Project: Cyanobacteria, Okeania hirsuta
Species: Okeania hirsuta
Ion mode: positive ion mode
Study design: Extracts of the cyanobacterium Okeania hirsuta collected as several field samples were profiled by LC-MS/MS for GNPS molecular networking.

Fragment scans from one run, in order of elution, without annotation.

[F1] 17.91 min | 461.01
Mz=144.175 | y=35
Mz=154.084 | y=70
Mz=188.194 | y=164
Mz=208.174 | y=155
Mz=219.003 | y=999
Mz=243.071 | y=63
Mz=337.273 | y=108
Mz=391.434 | y=55
Mz=406.224 | y=43
Mz=427.166 | y=55
Mz=428.175 | y=116
Mz=442.411 | y=70
Mz=443.196 | y=91
Mz=446.162 | y=94

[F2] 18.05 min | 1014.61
Mz=680.393 | y=375
Mz=694.309 | y=368
Mz=708.542 | y=390
Mz=721.024 | y=791
Mz=733.414 | y=214
Mz=737.451 | y=999
Mz=771.430 | y=452
Mz=788.185 | y=124
Mz=851.207 | y=86
Mz=903.182 | y=591
Mz=928.740 | y=887
Mz=977.706 | y=349
Mz=995.303 | y=167
Mz=997.778 | y=382

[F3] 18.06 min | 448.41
Mz=242.260 | y=149
Mz=279.271 | y=100
Mz=304.934 | y=137
Mz=361.270 | y=124
Mz=388.027 | y=96
Mz=406.447 | y=248
Mz=410.360 | y=891
Mz=411.397 | y=425
Mz=412.184 | y=552
Mz=417.388 | y=251
Mz=430.137 | y=999
Mz=431.348 | y=193
Mz=433.281 | y=317
Mz=434.247 | y=143

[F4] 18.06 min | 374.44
Mz=130.953 | y=43
Mz=139.117 | y=83
Mz=140.127 | y=57
Mz=145.033 | y=50
Mz=159.114 | y=37
Mz=171.179 | y=97
Mz=173.009 | y=36
Mz=185.170 | y=57
Mz=193.159 | y=45
Mz=199.178 | y=35
Mz=227.223 | y=55
Mz=261.302 | y=146
Mz=290.321 | y=171
Mz=342.197 | y=999

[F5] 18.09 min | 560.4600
Mz=251.148 | y=68
Mz=279.135 | y=47
Mz=304.135 | y=37
Mz=332.273 | y=74
Mz=350.307 | y=359
Mz=351.334 | y=60
Mz=518.470 | y=40
Mz=528.248 | y=33
Mz=542.420 | y=999
Mz=543.450 | y=293

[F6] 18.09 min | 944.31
Mz=532.632 | y=529
Mz=555.239 | y=391
Mz=596.568 | y=193
Mz=600.229 | y=96
Mz=655.661 | y=123
Mz=661.480 | y=312
Mz=663.349 | y=411
Mz=667.672 | y=999
Mz=689.242 | y=191
Mz=781.712 | y=153
Mz=798.014 | y=115
Mz=849.203 | y=330
Mz=907.392 | y=429
Mz=927.058 | y=674

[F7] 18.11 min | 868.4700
Mz=496.143 | y=311
Mz=517.355 | y=284
Mz=553.273 | y=428
Mz=555.546 | y=411
Mz=594.815 | y=999
Mz=614.498 | y=671
Mz=624.696 | y=773
Mz=645.213 | y=409
Mz=748.671 | y=218
Mz=763.767 | y=286
Mz=809.797 | y=494
Mz=832.439 | y=287
Mz=849.559 | y=891
Mz=850.449 | y=629

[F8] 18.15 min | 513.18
Mz=165.136 | y=73
Mz=250.245 | y=242
Mz=278.189 | y=232
Mz=282.152 | y=239
Mz=299.102 | y=64
Mz=310.152 | y=999
Mz=426.064 | y=41
Mz=452.534 | y=67
Mz=469.444 | y=54
Mz=480.668 | y=131
Mz=481.344 | y=615
Mz=494.323 | y=54
Mz=495.539 | y=75
Mz=497.541 | y=48

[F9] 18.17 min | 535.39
Mz=237.181 | y=48
Mz=332.242 | y=191
Mz=350.197 | y=119
Mz=422.314 | y=38
Mz=449.340 | y=44
Mz=464.301 | y=999
Mz=465.426 | y=137
Mz=503.290 | y=40

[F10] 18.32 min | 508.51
Mz=420.354 | y=52
Mz=442.319 | y=50
Mz=448.311 | y=286
Mz=449.370 | y=66
Mz=462.165 | y=44
Mz=472.250 | y=999
Mz=473.396 | y=210

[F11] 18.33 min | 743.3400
Mz=356.319 | y=58
Mz=489.724 | y=90
Mz=505.209 | y=61
Mz=507.324 | y=46
Mz=538.410 | y=49
Mz=548.813 | y=133
Mz=549.424 | y=999
Mz=571.374 | y=468
Mz=589.529 | y=113
Mz=669.297 | y=55
Mz=683.828 | y=48
Mz=706.695 | y=45
Mz=724.333 | y=56
Mz=725.383 | y=96

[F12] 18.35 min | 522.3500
Mz=247.123 | y=337
Mz=424.241 | y=558
Mz=425.268 | y=544
Mz=433.244 | y=538
Mz=434.186 | y=898
Mz=461.253 | y=625
Mz=462.258 | y=999
Mz=479.273 | y=283
Mz=480.369 | y=338
Mz=484.437 | y=477
Mz=485.381 | y=505
Mz=493.198 | y=306
Mz=494.209 | y=567
Mz=504.417 | y=421
